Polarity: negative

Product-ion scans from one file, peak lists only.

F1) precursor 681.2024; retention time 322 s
95.7427/292 | 103.2376/300 | 118.4561/310 | 216.6117/999 | 216.6365/425 | 303.3248/294 | 380.3855/334

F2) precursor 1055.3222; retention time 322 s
92.9270/259 | 100.0041/202 | 216.0465/999 | 934.6972/260

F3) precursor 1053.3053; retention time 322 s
428.2438/999 | 437.0823/854 | 527.2411/842 | 732.6708/840

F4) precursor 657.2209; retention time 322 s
85.0295/999 | 191.0205/569 | 251.2083/348 | 297.8298/308 | 498.9544/366

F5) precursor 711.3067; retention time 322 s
216.0504/999 | 285.8211/221 | 374.2620/185 | 421.7611/240 | 475.2509/217 | 641.1922/199

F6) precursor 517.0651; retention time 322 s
59.0138/21 | 99.9257/73 | 115.9202/28 | 116.9285/999 | 117.9282/21 | 123.0454/48 | 134.0369/31 | 178.0272/24 | 179.0709/159 | 193.0506/58 | 193.0861/33 | 216.8799/46 | 247.0971/28 | 265.1076/50

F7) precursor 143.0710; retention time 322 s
53.0550/999 | 100.2840/926

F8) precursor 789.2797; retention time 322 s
88.0566/280 | 215.8519/725 | 215.8782/999 | 348.9476/333 | 404.4188/279 | 556.5725/299

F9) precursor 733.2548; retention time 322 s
324.1494/885 | 486.6902/950 | 561.3558/999 | 658.3844/906

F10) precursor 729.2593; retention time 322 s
57.0074/193 | 72.2856/161 | 109.0035/173 | 114.6975/228 | 216.0509/999

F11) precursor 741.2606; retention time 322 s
216.0292/999 | 244.8951/167 | 274.2941/200 | 276.7097/165 | 319.2028/188

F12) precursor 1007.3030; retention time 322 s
72.9628/797 | 113.9943/801 | 257.2263/746 | 722.5209/999 | 974.7711/943

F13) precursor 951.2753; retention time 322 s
74.5210/285 | 76.5509/240 | 102.1512/255 | 120.0802/305 | 123.3381/253 | 193.6872/300 | 217.1695/999 | 319.0150/270

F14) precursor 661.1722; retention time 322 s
216.0412/485 | 216.0663/999 | 292.7366/272 | 376.1753/291 | 498.6069/324 | 605.1927/272

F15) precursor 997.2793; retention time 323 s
136.9687/281 | 215.9941/999 | 216.0199/715 | 507.4452/301 | 543.5801/343 | 738.3435/336 | 867.7580/342 | 913.0408/318

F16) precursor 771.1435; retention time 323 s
69.9829/193 | 109.2864/189 | 116.9282/560 | 120.5443/187 | 142.7576/187 | 170.5316/194 | 216.3876/999

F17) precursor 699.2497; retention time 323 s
75.0692/298 | 88.9456/235 | 120.0468/280 | 215.9555/517 | 215.9812/999 | 371.6896/309 | 524.5504/327 | 627.4874/286

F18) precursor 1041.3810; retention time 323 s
98.8596/697 | 150.0671/768 | 218.9028/967 | 1024.6420/999

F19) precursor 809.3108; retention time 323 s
56.9245/765 | 367.8586/999 | 549.2646/843 | 781.2568/900

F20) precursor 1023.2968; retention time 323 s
199.8506/157 | 215.9388/999 | 414.3008/185 | 583.8585/162

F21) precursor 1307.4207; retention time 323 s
105.9738/330 | 112.0946/334 | 216.8037/999 | 495.5106/346

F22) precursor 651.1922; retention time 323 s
59.0039/174 | 98.9448/208 | 110.8424/195 | 161.0233/443 | 216.1181/999 | 266.0575/271 | 268.7971/222 | 338.3303/242 | 390.4251/234

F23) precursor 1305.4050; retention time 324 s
184.5460/439 | 303.8345/999 | 1038.2057/490

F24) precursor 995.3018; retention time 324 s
130.9425/199 | 179.7924/179 | 216.0231/999 | 216.0478/431 | 317.2484/220 | 342.0794/200 | 372.6744/217 | 889.7649/243

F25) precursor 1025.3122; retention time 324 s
85.0266/349 | 181.0383/385 | 214.7925/335 | 217.2165/999 | 518.8824/394 | 705.4722/343

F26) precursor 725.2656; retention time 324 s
56.6517/253 | 64.5954/202 | 71.4015/192 | 141.7451/181 | 195.2670/269 | 216.3654/999 | 241.1966/214 | 615.5419/205 | 677.5370/246

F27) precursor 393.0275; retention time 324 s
99.9258/252 | 100.9336/103 | 115.9206/858 | 116.9285/637 | 119.0502/999 | 135.0448/47 | 142.9444/99 | 145.0293/288 | 163.0399/778 | 168.9597/48 | 210.9702/325 | 228.9806/745 | 229.9819/45 | 234.9698/79 | 246.9707/72 | 260.9703/57 | 262.9651/53 | 267.0724/79 | 278.9595/88 | 291.0876/258 | 357.0069/45 | 375.0167/185

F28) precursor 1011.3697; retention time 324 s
92.9071/177 | 128.8447/183 | 215.8006/999 | 240.9680/182 | 274.2246/170 | 936.0655/199

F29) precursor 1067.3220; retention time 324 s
150.9257/947 | 256.7253/915 | 431.7948/842 | 616.8710/881 | 763.1176/999

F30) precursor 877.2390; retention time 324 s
124.0537/182 | 125.9560/151 | 146.8399/133 | 170.9775/143 | 204.0755/145 | 215.8212/999 | 442.9035/202

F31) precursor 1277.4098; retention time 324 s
95.1078/455 | 303.8280/999 | 353.3109/504 | 455.1812/454 | 732.9751/508

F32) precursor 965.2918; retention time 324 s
67.9072/173 | 215.9387/999 | 270.9437/175 | 318.7092/184 | 508.5000/220

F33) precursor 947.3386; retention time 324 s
210.0188/238 | 216.9583/999 | 239.1414/277 | 680.4847/318 | 924.0293/289

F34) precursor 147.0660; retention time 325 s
50.2498/819 | 52.8084/848 | 62.0223/819 | 80.2840/999

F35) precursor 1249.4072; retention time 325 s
161.0232/999 | 221.1281/422 | 222.2267/442 | 303.8304/630 | 327.2524/474 | 474.4015/507 | 487.9076/598 | 800.8419/585

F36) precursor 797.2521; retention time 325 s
63.9996/177 | 158.0047/203 | 174.7883/237 | 216.1930/999 | 299.9496/184 | 471.1526/209 | 556.6945/225

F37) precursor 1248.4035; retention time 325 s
95.6027/299 | 97.4747/320 | 122.5423/337 | 132.6826/307 | 137.3257/298 | 173.0581/275 | 199.6180/308 | 216.7423/999 | 794.1921/332

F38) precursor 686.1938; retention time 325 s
56.9517/684 | 94.9045/819 | 408.7501/850 | 637.3426/999

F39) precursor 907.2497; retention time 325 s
107.8831/805 | 303.8327/995 | 465.0593/999 | 725.4999/865

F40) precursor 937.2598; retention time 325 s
109.0525/751 | 154.9139/682 | 163.8081/884 | 206.8758/976 | 289.8147/999 | 380.8064/900 | 661.9946/919 | 717.9316/919 | 762.9415/906 | 804.8585/862

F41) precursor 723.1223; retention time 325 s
65.0204/231 | 73.9980/218 | 217.1588/999 | 552.4069/238 | 687.1029/443

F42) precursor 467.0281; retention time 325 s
85.0294/41 | 93.0346/46 | 99.9257/101 | 100.9336/84 | 115.9206/999 | 116.9285/619 | 119.0501/48 | 134.0373/163 | 137.0244/38 | 149.0602/37 | 163.0396/45 | 178.0266/68 | 191.0557/174 | 193.0501/217 | 210.9702/163 | 217.9679/51 | 228.9805/215 | 261.9556/102 | 276.9807/33 | 321.0982/99 | 405.0288/47 | 437.0190/128

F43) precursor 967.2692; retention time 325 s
151.0372/724 | 217.0555/734 | 270.2565/782 | 803.7108/999

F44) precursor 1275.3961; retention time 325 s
136.9161/212 | 161.0245/283 | 171.8322/228 | 217.0147/398 | 217.0371/999 | 246.2059/260 | 358.7393/234

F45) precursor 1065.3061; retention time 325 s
117.0968/732 | 264.8801/799 | 303.8236/999 | 401.7950/805 | 452.8545/929 | 554.5714/700

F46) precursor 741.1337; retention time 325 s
116.9287/999 | 143.1436/212 | 185.8543/186 | 261.7874/184 | 305.0974/196

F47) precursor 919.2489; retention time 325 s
146.0822/783 | 156.0881/796 | 293.9722/840 | 664.2161/999 | 704.7081/907

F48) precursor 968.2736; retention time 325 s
99.0659/202 | 215.8655/999 | 277.0227/203 | 897.1653/219

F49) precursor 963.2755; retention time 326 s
72.0059/754 | 188.8412/867 | 251.7620/999 | 255.1658/896 | 257.7589/813 | 270.1747/950

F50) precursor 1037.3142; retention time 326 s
97.0077/184 | 186.2894/204 | 216.3465/999 | 281.4797/195 | 451.3676/201

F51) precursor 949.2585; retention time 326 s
215.9636/999 | 215.9892/620 | 387.2102/369 | 467.8596/297 | 610.2579/320 | 640.6286/355 | 655.8619/301 | 764.1436/330

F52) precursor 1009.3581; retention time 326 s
76.3423/172 | 92.7599/196 | 129.5304/183 | 216.0192/999 | 251.0077/173

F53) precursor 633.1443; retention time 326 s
68.0461/599 | 82.0215/635 | 303.8314/999 | 459.2540/602

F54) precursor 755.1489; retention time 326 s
114.8457/438 | 115.9210/999 | 303.8313/629 | 367.4225/493 | 407.7340/583

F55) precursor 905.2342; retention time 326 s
107.9644/942 | 119.9049/879 | 322.2288/994 | 645.8793/999

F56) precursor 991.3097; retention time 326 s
133.1061/852 | 253.1879/999 | 461.2711/916 | 538.7061/934

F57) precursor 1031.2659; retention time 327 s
122.0044/652 | 134.9607/663 | 153.1295/652 | 303.8272/999 | 351.1967/799 | 691.7488/685 | 724.3389/948

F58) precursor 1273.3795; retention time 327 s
174.1111/698 | 303.8470/999 | 397.0292/787 | 742.6066/814 | 950.0660/800

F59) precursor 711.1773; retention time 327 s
62.9648/999 | 139.0209/828 | 232.7471/871 | 436.3761/857 | 674.5001/868

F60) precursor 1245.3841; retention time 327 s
303.8227/903 | 408.1393/831 | 537.3746/857 | 624.5920/857 | 671.2617/999 | 818.0768/845

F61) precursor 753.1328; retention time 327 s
57.0791/171 | 73.9585/168 | 88.9903/175 | 181.0279/155 | 181.0781/215 | 212.2256/186 | 216.0574/999

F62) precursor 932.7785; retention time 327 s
182.1154/256 | 189.6729/305 | 217.4910/999

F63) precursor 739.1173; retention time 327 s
77.7886/164 | 116.5119/139 | 116.9285/416 | 215.9302/999 | 394.7819/184
